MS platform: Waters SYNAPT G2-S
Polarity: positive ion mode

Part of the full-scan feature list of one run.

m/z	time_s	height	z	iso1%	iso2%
323.1966	333	2.8e3	-	-	-
751.2293	333	2.8e3	1	51	-
322.2116	333	2.3e3	-	-	-
135.0915	333	2.1e3	-	-	-
263.1388	333	1.5e3	-	-	-
172.0583	333	1.4e3	-	-	-
184.1696	333	1.2e3	-	-	-
328.2104	333	7.3e2	-	-	-
167.1541	333	7.1e2	-	-	-
310.2197	333	6.8e2	-	-	-
195.1861	333	6.3e2	-	-	-
419.1820	338	5.9e3	1	35	-
477.2370	338	3.9e3	-	-	-
118.0865	338	3.4e3	-	-	-
561.2799	338	3.1e3	-	-	-
393.2391	338	2.0e3	-	-	-
170.1293	338	1.3e3	-	-	-
224.1283	338	1.2e3	-	-	-
837.2364	338	1.0e3	-	-	-
133.0637	338	9.1e2	-	-	-
237.2326	338	7.3e2	-	-	-
125.1074	342	6.4e3	-	-	-
649.2126	342	5.2e3	-	-	-
633.2368	342	4.4e3	-	-	-
230.2478	342	3.9e3	1	19	-
280.0962	342	2.2e3	-	-	-
302.2182	342	1.8e3	-	-	-
181.1698	342	1.4e3	-	-	-
155.0822	342	1.2e3	-	-	-
194.1174	342	1.2e3	-	-	-
182.1905	342	1.1e3	-	-	-
149.0598	342	1.1e3	-	-	-
439.3186	342	9.0e2	-	-	-
255.1714	342	8.9e2	-	-	-
283.1752	342	7.0e2	-	-	-
271.0740	347	6.1e3	-	-	-
120.0809	347	5.7e3	-	-	-
166.0320	347	5.5e3	-	-	-
253.0640	347	2.4e3	-	-	-
304.1759	347	2.0e3	-	-	-
249.1341	347	1.9e3	-	-	-
209.1723	347	1.8e3	-	-	-
166.0860	347	1.4e3	-	-	-
331.2084	347	9.4e2	-	-	-
305.1840	347	8.7e2	-	-	-
211.1467	347	7.1e2	-	-	-
221.1394	347	6.5e2	-	-	-
118.0651	347	5.4e2	-	-	-
295.0742	350	6.0e3	-	-	-
102.0917	350	4.9e3	-	-	-
187.1458	350	1.4e3	-	-	-
277.1044	350	1.3e3	-	-	-
245.1539	350	1.2e3	-	-	-
426.3188	350	1.2e3	-	-	-
198.0433	350	1.1e3	-	-	-
670.3344	350	1.0e3	-	-	-
149.0234	350	1.0e3	-	-	-
613.2272	350	9.3e2	-	-	-
273.1673	350	8.8e2	-	-	-
204.0692	350	6.7e2	-	-	-
395.1670	350	6.3e2	-	-	-
194.0674	350	5.4e2	-	-	-
124.0244	355	1.4e3	-	-	-
779.1481	355	1.2e3	-	-	-
689.3242	355	8.7e2	-	-	-
140.0019	355	6.1e2	-	-	-
219.1871	355	6.0e2	-	-	-
153.1028	355	5.9e2	-	-	-
309.2176	359	2.6e3	-	-	-
377.9644	359	2.0e3	-	-	-
365.1563	359	1.6e3	-	-	-
112.8960	359	1.2e3	-	-	-
251.1367	359	9.0e2	-	-	-
673.3461	359	8.4e2	-	-	-
114.8931	359	8.0e2	-	-	-
169.0985	359	7.8e2	-	-	-
487.5058	359	7.1e2	-	-	-
268.2987	359	6.5e2	-	-	-
564.2601	359	6.2e2	-	-	-
164.0567	362	6.8e3	-	-	-
176.1280	362	2.7e3	-	-	-
266.1391	362	2.5e3	-	-	-
229.1546	362	2.0e3	-	-	-
147.0652	362	1.8e3	-	-	-
321.1308	362	1.7e3	-	-	-
116.0708	362	1.6e3	-	-	-
214.1436	362	1.4e3	-	-	-
687.2066	362	1.0e3	-	-	-
459.4753	362	9.5e2	-	-	-
233.0781	362	9.5e2	-	-	-
461.2535	362	8.2e2	-	-	-
256.9640	362	8.1e2	-	-	-
781.1501	362	7.4e2	-	-	-
133.1016	362	6.8e2	-	-	-
706.1326	362	6.1e2	-	-	-
285.1220	362	5.9e2	-	-	-
103.9558	362	5.5e2	-	-	-
807.5660	362	5.2e2	-	-	-
302.1957	367	8.3e3	1	17	-
664.2670	367	8.0e3	1	22	-
385.2725	367	7.5e3	1	21	-
231.0861	367	6.3e3	-	-	-
246.1236	367	6.2e3	1	14	-
165.1025	367	5.8e3	-	-	-
648.2939	367	4.7e3	-	-	-
129.0548	367	3.9e3	-	-	-
227.1848	367	2.7e3	-	-	-
646.3299	367	2.7e3	-	-	-
127.1233	367	2.4e3	-	-	-
185.0443	367	1.8e3	-	-	-
261.1302	367	1.2e3	-	-	-
155.1184	367	9.6e2	-	-	-
265.1113	367	7.0e2	-	-	-
508.3013	371	8.3e3	-	-	-
592.2624	371	7.2e3	-	-	-
584.2360	371	6.1e3	-	-	-
528.2699	371	5.9e3	-	-	-
106.0500	371	4.8e3	-	-	-
568.2619	371	4.4e3	-	-	-
244.1536	371	3.7e3	-	-	-
441.2379	371	2.9e3	-	-	-
311.2384	371	2.8e3	-	-	-
626.3126	371	1.6e3	-	-	-
629.3080	371	1.1e3	-	-	-
203.1801	371	9.2e2	-	-	-
360.1759	371	7.7e2	-	-	-
101.0236	371	7.5e2	-	-	-
661.2677	376	8.1e3	1	24	-
585.2800	376	7.2e3	1	30	-
619.1609	376	6.7e3	1	31	-
269.2265	376	6.7e3	-	-	-
681.2363	376	3.9e3	-	-	-
697.2132	376	3.6e3	-	-	-
287.2365	376	3.4e3	-	-	-
544.2663	376	2.9e3	-	-	-
677.2442	376	2.6e3	-	-	-
317.0628	376	2.5e3	-	-	-
750.5596	376	2.2e3	-	-	-
421.2701	376	2.0e3	-	-	-
363.2868	376	1.8e3	-	-	-
683.2486	376	1.5e3	-	-	-
137.1414	376	1.3e3	-	-	-
307.5544	376	1.1e3	-	-	-
429.3184	376	9.6e2	-	-	-
780.1474	376	9.3e2	-	-	-
194.1036	376	9.0e2	-	-	-
646.3020	376	8.3e2	-	-	-
373.2545	376	5.6e2	-	-	-
120.0194	379	8.1e3	-	-	-
581.3076	379	8.0e3	-	-	-
843.1934	379	7.8e3	1	37	-
563.2959	379	6.6e3	-	-	-
422.0999	379	5.5e3	-	-	-
498.2807	379	5.3e3	-	-	-
153.0409	379	3.9e3	-	-	-
635.1342	379	3.8e3	-	-	-
637.2739	379	3.2e3	-	-	-
575.1224	379	2.9e3	-	-	-
642.1507	379	2.6e3	-	-	-
304.0440	379	1.9e3	-	-	-
367.0543	379	1.9e3	-	-	-
135.0668	379	1.8e3	-	-	-
322.0547	379	1.6e3	-	-	-
182.0676	379	1.6e3	-	-	-
705.1303	379	1.2e3	-	-	-
307.6748	379	1.1e3	-	-	-
235.0139	384	5.7e3	-	-	-
611.2558	384	5.2e3	-	-	-
595.2839	384	4.5e3	-	-	-
635.0598	384	4.3e3	1	21	-
619.0855	384	3.5e3	-	-	-
597.1046	384	3.0e3	-	-	-
327.1410	384	2.8e3	-	-	-
219.0362	384	2.3e3	-	-	-
581.1293	384	2.2e3	-	-	-
328.1748	384	2.2e3	-	-	-
412.2829	384	2.0e3	-	-	-
504.2702	384	1.5e3	-	-	-
137.2639	384	1.4e3	-	-	-
137.2556	384	1.3e3	-	-	-
603.1105	384	1.2e3	-	-	-
138.0298	384	1.1e3	-	-	-
393.2368	384	1.1e3	-	-	-
313.0514	388	4.8e3	-	-	-
290.1971	388	3.6e3	-	-	-
346.9970	388	1.9e3	-	-	-
644.1500	388	1.8e3	1	59	-
307.2002	388	8.0e2	-	-	-
100.0759	388	7.3e2	-	-	-
467.1883	391	3.1e3	-	-	-
511.2125	391	1.6e3	-	-	-
234.1334	391	1.6e3	-	-	-
310.2010	391	1.5e3	-	-	-
664.4516	391	1.2e3	-	-	-
429.2359	391	1.2e3	-	-	-
807.5701	391	7.3e2	-	-	-
379.1352	396	7.9e3	-	-	-
288.1800	396	7.2e3	1	23	-
210.0500	396	6.3e3	-	-	-
423.1618	396	5.8e3	-	-	-
